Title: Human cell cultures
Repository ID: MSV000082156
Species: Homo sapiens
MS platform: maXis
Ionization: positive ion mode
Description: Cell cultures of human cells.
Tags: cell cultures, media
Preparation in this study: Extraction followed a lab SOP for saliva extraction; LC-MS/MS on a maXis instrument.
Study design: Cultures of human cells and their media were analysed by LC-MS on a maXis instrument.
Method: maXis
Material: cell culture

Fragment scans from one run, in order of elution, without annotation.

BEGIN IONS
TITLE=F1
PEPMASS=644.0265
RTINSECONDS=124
186.0959 133
272.1812 22
315.9198 52
398.1401 120
440.2225 82
442.1783 73
484.9372 42
513.0579 75
522.2395 68
547.9115 60
591.1613 113
644.0169 999
END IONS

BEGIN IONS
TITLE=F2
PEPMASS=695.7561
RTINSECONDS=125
129.0672 96
136.0748 157
171.0801 166
173.0783 94
182.0494 87
189.0860 96
194.0938 78
217.0876 109
245.0663 123
252.0987 95
263.1426 79
272.1679 101
285.1375 85
387.1911 111
438.1687 95
458.6993 107
497.2764 82
540.2218 95
598.2114 86
622.0247 127
630.2761 102
655.7605 999
656.2629 201
656.3015 128
656.7463 105
656.7870 152
683.7343 103
687.3118 118
END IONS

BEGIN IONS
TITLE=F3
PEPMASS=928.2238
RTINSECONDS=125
114.0320 138
140.0641 131
160.0270 102
263.1422 532
264.1421 114
265.1495 140
268.1092 124
271.1083 121
305.2232 112
335.1069 185
367.0031 145
379.1777 115
396.1813 120
407.1934 212
425.1964 134
458.2133 144
458.6902 999
459.1950 830
626.0887 102
633.3181 112
789.9993 114
790.9706 112
812.1962 110
923.9767 101
924.0272 219
925.0144 175
925.0598 101
925.9988 155
END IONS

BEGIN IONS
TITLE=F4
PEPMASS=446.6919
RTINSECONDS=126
83.0163 30
84.0459 30
86.0644 33
96.0443 77
109.0292 29
114.0576 55
115.0433 37
126.0550 87
127.0402 61
144.0685 168
145.0723 35
161.0917 30
162.0775 999
163.0769 75
168.0735 27
204.1041 36
221.1225 62
230.1049 58
247.1031 284
391.1583 58
396.1856 69
397.1854 29
398.2021 30
421.6708 71
423.1615 31
430.6699 73
431.1826 62
437.6830 30
END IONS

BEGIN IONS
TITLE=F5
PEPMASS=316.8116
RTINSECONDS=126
91.0537 603
99.0478 206
102.0945 226
110.0652 206
114.0395 335
116.0702 230
126.0546 197
127.0348 217
142.0355 226
148.0700 172
151.0492 255
158.0842 369
160.0425 911
162.0479 307
174.0600 179
176.0968 246
177.1044 298
186.0837 206
194.0974 188
202.0028 244
205.0242 190
205.0975 215
221.1217 405
244.0993 179
258.1024 188
263.1446 999
271.1022 208
286.1168 197
END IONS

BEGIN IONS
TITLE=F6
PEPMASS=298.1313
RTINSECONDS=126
84.0435 288
85.0319 226
87.0434 322
91.0541 485
102.0402 200
114.0386 177
129.0526 241
133.0855 200
145.0463 229
160.0411 215
161.0501 421
162.0758 639
176.0677 171
179.1008 290
183.0931 224
204.1053 261
215.1074 273
221.1261 261
227.0941 195
247.1048 999
248.1071 186
261.2494 203
263.1553 192
279.1263 171
282.1284 320
283.1643 709
288.1666 186
289.1524 174
END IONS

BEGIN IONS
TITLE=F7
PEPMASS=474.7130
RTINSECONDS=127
144.0721 42
160.0446 156
164.0558 40
176.0695 42
176.0920 83
186.0970 41
202.0343 71
204.0925 81
217.0634 149
221.1365 104
229.0908 43
246.1178 278
247.1205 69
263.1452 491
264.1491 134
320.1343 59
379.1765 94
379.6767 66
407.1864 245
408.2006 71
409.1925 44
420.2063 55
423.2021 42
458.6911 999
459.1942 307
459.6875 172
460.1942 87
466.7044 52
END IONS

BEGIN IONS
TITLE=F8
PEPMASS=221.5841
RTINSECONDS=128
102.0562 178
108.0570 192
120.0490 118
121.0464 35
130.0528 335
148.0555 999
152.0795 163
176.0633 65
177.0645 155
179.0792 153
183.0580 153
187.0787 149
203.0151 94
203.1463 123
END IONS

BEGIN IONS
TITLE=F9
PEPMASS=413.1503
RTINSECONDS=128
83.0832 135
111.0632 19
120.0669 86
136.0615 356
160.0440 208
162.0437 323
182.9512 77
204.9098 23
212.9434 54
263.1404 85
268.0911 43
281.0977 999
282.1115 165
282.3517 25
312.7925 124
366.8051 41
408.1803 93
END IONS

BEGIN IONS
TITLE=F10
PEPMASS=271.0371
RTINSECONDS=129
92.0483 32
99.1225 47
108.0399 108
125.0939 86
156.0129 999
235.1504 73
247.0103 67
253.1475 45
271.0352 673
END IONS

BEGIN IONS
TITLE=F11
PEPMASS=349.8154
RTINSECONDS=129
87.0293 277
99.0472 425
114.0388 337
122.0632 189
128.0671 141
160.0437 999
161.0503 270
176.0896 700
176.9911 182
179.1128 179
202.0280 194
214.0534 170
217.0616 160
221.0724 189
221.1201 76
229.0922 167
244.0970 232
246.1180 167
248.1271 98
248.9788 153
263.1446 870
285.1179 177
297.1034 65
301.1343 88
302.1613 129
306.1222 287
312.7841 268
321.1540 153
END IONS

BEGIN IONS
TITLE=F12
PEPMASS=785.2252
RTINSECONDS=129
110.0660 261
125.0830 203
158.0813 185
160.0571 172
168.0463 192
226.1512 158
251.1003 190
257.1250 225
263.1476 999
295.0570 165
313.1189 156
328.0150 156
334.1304 187
370.6682 134
407.1967 524
408.2029 207
427.1453 129
436.7010 183
443.0156 147
447.9841 149
458.6914 618
489.1872 154
496.8932 156
550.7878 185
555.2346 201
578.0796 149
622.0322 196
764.8998 143
END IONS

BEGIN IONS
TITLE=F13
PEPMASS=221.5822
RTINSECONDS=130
113.0392 207
119.0407 162
120.0389 81
130.0492 294
131.0475 266
148.0489 974
167.0979 140
176.0584 999
178.0205 227
190.1189 134
END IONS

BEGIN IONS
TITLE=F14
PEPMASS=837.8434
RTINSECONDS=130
136.0738 278
200.0693 461
217.0766 282
218.0770 248
226.1607 347
239.1181 252
263.1475 244
374.0462 400
398.6573 278
445.3191 313
453.0873 328
459.1935 343
464.1555 286
473.9308 255
498.1541 267
499.1047 282
582.3045 297
623.6639 259
644.0071 538
645.0002 317
654.6226 412
747.5421 324
797.8582 999
798.3491 431
798.8564 682
799.3347 294
807.9852 263
836.0407 324
END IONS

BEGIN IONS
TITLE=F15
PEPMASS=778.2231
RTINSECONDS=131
110.0595 162
176.0953 308
177.0966 132
225.9348 210
241.0889 198
263.1467 415
292.1352 142
317.9457 148
379.1667 269
390.1754 126
407.2002 160
450.9163 157
458.6931 999
459.1862 299
459.7225 155
467.6969 404
468.1963 130
537.6328 171
556.2586 157
570.0417 141
582.2545 137
582.2967 155
597.2662 151
622.0269 175
646.3343 182
664.2858 146
736.0534 134
742.2888 201
END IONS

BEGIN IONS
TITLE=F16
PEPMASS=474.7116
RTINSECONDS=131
110.0602 21
114.0376 21
122.0644 29
140.0717 74
158.0801 33
160.0433 150
202.0292 30
203.1168 52
204.0990 60
217.0631 81
220.0438 50
221.1260 94
246.1223 178
248.0968 24
263.1453 623
264.1472 79
335.1052 33
336.1063 21
379.1700 65
379.6735 33
407.1897 97
408.1930 28
439.2136 133
449.6769 24
458.6909 999
459.1906 420
459.6927 144
460.1908 44
END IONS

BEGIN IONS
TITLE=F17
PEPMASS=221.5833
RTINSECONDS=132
84.0464 79
92.0402 68
102.0511 79
108.0579 79
120.0439 151
130.0509 239
134.0728 76
144.0035 62
148.0521 999
149.0705 52
176.0562 193
177.0678 73
185.0860 43
END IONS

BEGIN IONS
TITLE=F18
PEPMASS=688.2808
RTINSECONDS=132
115.0245 370
173.0932 440
176.0571 374
186.0583 387
195.0637 365
225.1715 317
263.1418 418
280.9128 348
295.0952 999
296.0971 379
323.0612 436
334.0079 304
334.9841 396
396.1855 246
441.1978 286
443.1425 348
452.1509 269
458.6962 290
459.6917 326
467.6931 290
468.2108 317
581.2330 475
582.1000 506
582.2714 260
615.2251 229
679.2598 321
679.7815 489
681.2828 269
END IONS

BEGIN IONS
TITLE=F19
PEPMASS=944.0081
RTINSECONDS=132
176.0931 215
257.1178 145
263.1414 200
267.1104 163
295.0901 423
296.1022 185
323.1375 190
335.1026 203
380.0287 263
454.1474 168
460.1131 263
462.0741 180
464.0921 145
476.7176 173
480.1069 203
498.5631 143
559.0791 283
582.3030 163
714.2105 238
741.6918 183
757.3467 215
771.3328 160
832.3959 153
883.3096 143
899.8290 168
916.3631 198
922.0054 145
943.9978 999
END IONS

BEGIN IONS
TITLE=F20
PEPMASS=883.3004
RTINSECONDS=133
171.0720 20
176.0537 28
263.0985 24
269.1189 23
295.0960 999
295.1529 21
296.0996 120
297.1018 16
313.1057 80
442.1500 206
442.1960 30
443.1472 63
453.2075 16
474.7062 35
614.2985 16
650.2256 19
656.0763 16
723.2911 16
724.6839 16
741.2641 17
743.2899 25
768.3227 18
804.0662 25
843.7381 34
844.0016 16
872.1841 22
878.3179 20
883.2900 186
END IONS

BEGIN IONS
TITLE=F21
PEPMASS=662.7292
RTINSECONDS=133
176.0484 52
187.0817 36
221.1297 22
253.1007 20
294.9860 25
295.0932 999
296.0931 320
297.1033 65
313.1105 125
322.0219 53
346.9169 46
351.0316 24
375.9541 47
434.0819 16
435.0329 21
442.1483 195
464.1135 30
486.1043 24
494.2771 33
534.0571 25
552.2377 34
568.4967 61
622.0305 51
659.9825 35
END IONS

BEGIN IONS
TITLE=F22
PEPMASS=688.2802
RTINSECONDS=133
158.0744 119
167.0919 144
176.0652 100
204.0929 130
246.1138 121
263.1405 219
266.2091 96
284.1914 119
295.0945 999
296.0787 153
305.1023 119
325.0610 91
335.0716 110
348.9992 134
367.0231 135
380.0814 159
442.1419 344
443.1612 112
458.6830 103
458.6969 150
464.1336 148
470.2043 141
495.1150 207
516.0251 116
528.0215 98
582.2797 103
598.7651 192
679.2797 146
END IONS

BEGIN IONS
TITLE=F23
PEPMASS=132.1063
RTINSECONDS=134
86.0963 999
132.1023 560
END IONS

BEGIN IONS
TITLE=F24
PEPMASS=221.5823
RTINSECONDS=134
81.0695 23
84.0471 54
102.0551 128
103.0569 18
108.0567 38
119.0334 28
120.0467 16
123.1180 20
130.0499 510
148.0519 999
149.0602 38
155.0488 26
165.0337 12
170.0350 20
175.8768 12
176.0593 44
177.0618 25
178.0704 18
197.0200 17
200.0846 27
213.0859 32
END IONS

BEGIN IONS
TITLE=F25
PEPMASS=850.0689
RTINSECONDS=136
227.9177 138
247.9989 124
335.0284 185
339.1435 160
339.9378 126
389.0096 106
396.4250 203
443.0695 147
444.0149 135
451.9494 194
452.9360 147
471.9665 126
487.8598 149
563.9670 248
564.8696 201
589.9068 135
631.6510 158
635.9843 225
639.8471 122
687.6017 293
714.9636 165
719.2558 239
798.8525 110
807.9121 131
808.0170 999
808.1001 185
808.9973 156
847.8187 212
END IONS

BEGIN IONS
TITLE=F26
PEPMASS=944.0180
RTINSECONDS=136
197.0005 805
258.1107 999
315.0089 395
323.1377 683
335.1310 417
345.0338 338
364.9219 302
371.1794 712
398.0299 481
433.9832 640
434.9236 503
457.8849 554
469.4798 539
484.1172 417
542.7984 496
582.2799 568
595.6440 546
605.2253 338
622.0500 352
630.8590 374
647.1831 359
674.0921 467
679.4781 324
720.2433 374
783.3115 367
822.9492 273
827.7766 359
893.1729 288
END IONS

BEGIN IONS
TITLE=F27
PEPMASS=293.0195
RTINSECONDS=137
91.0526 226
102.0947 999
159.1155 366
163.1482 373
180.0607 546
191.0263 107
193.1410 286
199.1034 446
202.1109 686
230.0398 460
247.0994 346
263.1454 513
265.1697 559
271.0308 420
276.0849 446
END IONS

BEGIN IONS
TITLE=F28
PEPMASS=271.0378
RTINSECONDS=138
92.0576 33
93.0619 14
97.0312 30
108.0451 298
109.0473 55
116.0298 27
140.0719 20
155.9837 22
156.0132 999
157.0143 151
157.0480 23
158.0086 39
159.1190 17
171.1295 57
197.1121 19
199.1013 16
202.1133 32
208.0895 19
210.1154 21
217.1641 29
229.1364 22
236.8822 22
END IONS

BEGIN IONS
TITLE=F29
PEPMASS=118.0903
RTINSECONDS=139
118.0669 195
118.0878 999
END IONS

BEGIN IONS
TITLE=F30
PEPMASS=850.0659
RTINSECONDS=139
158.9709 184
167.0320 238
175.9876 217
217.0769 166
225.1172 268
226.1159 304
227.0724 176
233.0804 253
286.1395 212
323.0773 179
337.0429 212
366.1506 192
406.1357 174
412.9349 161
460.2126 184
464.0361 156
479.0220 166
495.7026 174
561.9789 199
563.9642 204
583.2662 222
583.9865 158
675.9936 330
734.3214 230
798.7164 156
807.9928 999
809.0180 376
848.4142 271
END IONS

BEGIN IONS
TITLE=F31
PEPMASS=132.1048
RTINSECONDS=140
86.0965 999
87.1115 410
113.0432 482
113.9608 312
END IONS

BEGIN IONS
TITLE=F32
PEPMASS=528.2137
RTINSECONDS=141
110.0565 241
120.0826 135
131.1076 114
140.0718 999
141.0650 102
160.0454 285
176.0916 334
194.1032 380
195.0949 120
216.0848 96
217.0664 249
220.0386 110
293.0197 167
327.0844 96
333.1237 135
334.1505 182
334.9312 156
335.0104 89
351.1511 626
352.1613 281
369.1616 298
396.1685 88
443.2704 140
510.2204 96
510.6180 90
511.1725 117
512.1846 92
528.2071 263
END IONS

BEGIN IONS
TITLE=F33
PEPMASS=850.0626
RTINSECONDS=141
122.0670 103
204.0999 104
205.0869 85
219.1536 120
227.9225 99
250.1230 84
256.9744 95
274.9249 95
301.0870 88
314.9974 179
331.1053 84
479.7181 125
545.9364 84
577.2261 86
635.9636 144
637.9674 103
648.8311 97
675.9733 153
677.8814 84
686.1776 80
694.9837 88
696.6850 147
782.9608 124
805.9314 100
808.0027 999
809.0002 151
809.9957 86
843.6711 156
END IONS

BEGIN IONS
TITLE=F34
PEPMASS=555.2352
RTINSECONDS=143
144.0695 650
159.0592 642
160.0263 769
176.0826 523
179.0932 420
184.9865 563
186.0869 444
201.1194 515
203.1154 634
213.1129 547
245.1126 801
247.1005 722
248.0990 578
271.0055 484
271.0421 587
287.1494 706
287.2008 603
307.1583 523
326.9880 777
349.1512 420
350.8181 500
376.1628 610
396.1966 999
398.1921 523
462.2474 896
467.2314 460
522.4640 951
547.2687 594
END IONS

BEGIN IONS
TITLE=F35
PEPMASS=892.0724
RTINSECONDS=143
78.0267 45
156.0132 145
223.9806 45
229.9325 53
271.0376 455
271.1186 59
272.0320 65
289.9485 51
291.9405 59
293.0040 52
308.9792 46
315.0025 44
351.9554 99
393.9821 59
475.9939 51
496.0060 66
539.9894 135
558.0149 64
559.0104 53
585.0421 47
594.2509 88
622.0341 999
623.0292 227
624.0410 63
654.0851 72
655.1346 45
761.1157 47
889.4842 52
END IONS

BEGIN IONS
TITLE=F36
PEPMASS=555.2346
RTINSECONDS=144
156.0101 218
176.0929 79
188.0359 120
217.0585 87
221.1261 232
239.1160 145
247.1004 350
248.1108 170
257.1344 76
261.0746 83
263.1164 102
271.0291 282
275.0305 83
283.1130 119
293.0186 110
318.1677 105
340.9700 87
345.1451 82
363.0112 80
363.1790 87
377.2977 80
396.1790 87
416.9901 105
450.1913 71
458.6853 92
511.2270 121
537.1805 70
555.2283 999
END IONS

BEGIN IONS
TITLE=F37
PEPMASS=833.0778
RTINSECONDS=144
293.0126 999
294.0145 135
295.0074 73
296.0106 12
311.0323 40
466.0158 10
563.0364 139
564.0392 45
565.0281 28
END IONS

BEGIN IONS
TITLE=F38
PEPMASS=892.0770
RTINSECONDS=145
156.0121 103
228.9142 35
256.1702 36
267.9400 35
271.0318 467
272.0324 203
273.0284 198
289.9415 86
293.0178 45
294.0280 41
331.9495 38
363.8748 40
414.0094 37
435.9872 39
455.9973 88
456.9895 35
478.9641 47
490.6732 37
558.0209 56
563.0529 42
586.2006 42
604.7571 46
622.0265 999
623.0461 107
746.5116 43
760.9728 39
767.4024 42
785.9686 53
END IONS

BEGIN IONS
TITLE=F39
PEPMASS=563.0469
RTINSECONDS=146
156.0168 59
271.0410 66
291.1556 60
292.1499 39
293.0176 999
293.3607 62
293.9876 38
294.0213 139
294.2045 52
295.0278 49
295.7958 36
316.9829 37
344.1814 63
348.9796 51
353.0608 41
375.1406 75
506.9743 71
510.0040 57
519.8723 32
END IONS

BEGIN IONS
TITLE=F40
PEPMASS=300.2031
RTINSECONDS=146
95.0835 654
103.0738 446
110.0964 518
115.0418 631
123.1160 89
140.1419 381
159.0293 357
159.0713 999
169.0996 541
171.1367 500
176.0958 613
191.1734 309
193.1434 452
202.1122 726
206.9781 274
231.1376 518
246.1443 714
246.9857 262
250.1455 494
258.1646 512
263.1484 369
271.1675 291
283.1561 291
297.6879 387
END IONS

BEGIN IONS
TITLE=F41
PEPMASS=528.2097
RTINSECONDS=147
98.0604 102
110.0624 133
140.0720 545
158.0842 69
160.0432 164
167.0770 30
176.0740 140
176.0938 130
177.0941 35
179.0805 30
189.0805 51
194.1037 313
217.0650 40
220.0442 84
221.0480 43
273.1290 48
301.0701 33
333.1486 55
335.1051 86
351.1552 999
352.1574 191
369.1642 238
370.1730 106
392.1792 29
492.1790 30
507.4853 62
510.1955 131
511.1940 33
END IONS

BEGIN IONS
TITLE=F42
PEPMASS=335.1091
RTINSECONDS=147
79.0218 129
126.0569 140
159.0955 120
176.0613 186
181.0432 113
186.0747 121
243.1336 101
289.1109 161
317.3083 148
333.2374 58
335.1044 999
END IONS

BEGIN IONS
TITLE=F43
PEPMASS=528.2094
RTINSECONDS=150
98.0618 90
110.0628 93
111.0590 32
140.0724 577
141.0770 39
148.0759 88
158.0804 84
160.0446 136
165.0681 30
176.0733 169
176.0895 228
179.0811 33
194.1033 458
195.1073 72
203.0850 37
217.0690 39
220.0448 37
273.1251 85
333.1421 128
335.1076 34
336.1012 29
351.1564 999
352.1574 246
353.1618 48
369.1685 425
370.1708 124
510.1857 188
511.1924 45
END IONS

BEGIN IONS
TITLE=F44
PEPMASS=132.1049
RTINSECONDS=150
86.0972 419
113.9636 159
132.1039 999
END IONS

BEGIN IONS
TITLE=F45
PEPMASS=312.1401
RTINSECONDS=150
86.0596 165
98.0428 136
98.0597 129
99.0441 215
101.0227 273
113.1289 258
114.0393 251
122.0686 154
127.0372 166
128.0446 137
133.0334 163
138.8873 149
158.0757 209
160.0437 780
164.0768 154
176.0924 331
186.0890 183
217.0636 265
220.0461 119
221.1262 434
240.1353 124
245.1405 119
246.1237 190
257.1103 127
260.1086 148
263.1512 999
287.1566 124
302.1255 117
END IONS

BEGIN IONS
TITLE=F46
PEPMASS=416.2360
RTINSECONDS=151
99.0455 69
102.0937 67
123.1131 108
145.0542 131
160.0723 128
202.1068 313
206.0833 51
216.1231 302
217.1232 85
221.1211 88
267.1098 82
285.0544 59
331.9725 35
357.9853 69
360.2714 54
368.9541 74
413.9622 41
414.1904 11
416.2305 999
END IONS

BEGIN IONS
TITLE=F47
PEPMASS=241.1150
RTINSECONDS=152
84.0851 228
91.0453 91
92.0591 149
114.0409 128
118.9569 93
130.0884 223
147.1173 183
160.0433 999
160.9358 16
176.0787 156
177.0679 16
191.0565 88
202.0281 109
204.1339 94
205.1344 72
209.0861 81
220.0509 84
END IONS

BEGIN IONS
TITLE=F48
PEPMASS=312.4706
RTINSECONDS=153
99.0385 329
99.1164 384
100.0747 307
101.0201 248
123.0788 423
125.0968 427
139.0829 389
140.0645 367
152.0810 303
160.0210 440
160.0453 999
160.0681 448
176.0767 299
176.0990 756
177.0247 290
177.1114 269
198.9500 316
203.0858 256
215.0714 282
217.0605 337
221.1202 487
225.1202 248
231.1338 299
244.0524 384
246.1236 333
263.1178 324
263.1519 606
295.1699 269
END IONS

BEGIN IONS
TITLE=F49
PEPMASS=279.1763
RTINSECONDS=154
86.0979 481
86.1154 338
109.1040 250
120.0612 197
120.0825 999
123.1223 241
149.0176 227
166.0823 214
167.0843 254
196.9890 207
202.0979 184
255.8786 200
261.1208 334
261.1727 227
END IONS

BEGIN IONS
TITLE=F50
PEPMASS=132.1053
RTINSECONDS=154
86.0963 450
113.9665 99
114.9711 149
132.1021 999
END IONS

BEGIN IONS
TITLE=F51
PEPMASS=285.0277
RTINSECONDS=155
80.9501 10
92.0490 69
108.0439 147
117.0586 13
130.0150 28
131.0231 16
155.9739 19
156.0125 999
157.0146 126
158.0142 21
201.1242 15
219.0402 17
228.9723 12
239.1221 19
239.9884 35
244.2401 11
265.9830 18
267.0143 19
269.2427 22
283.0382 27
END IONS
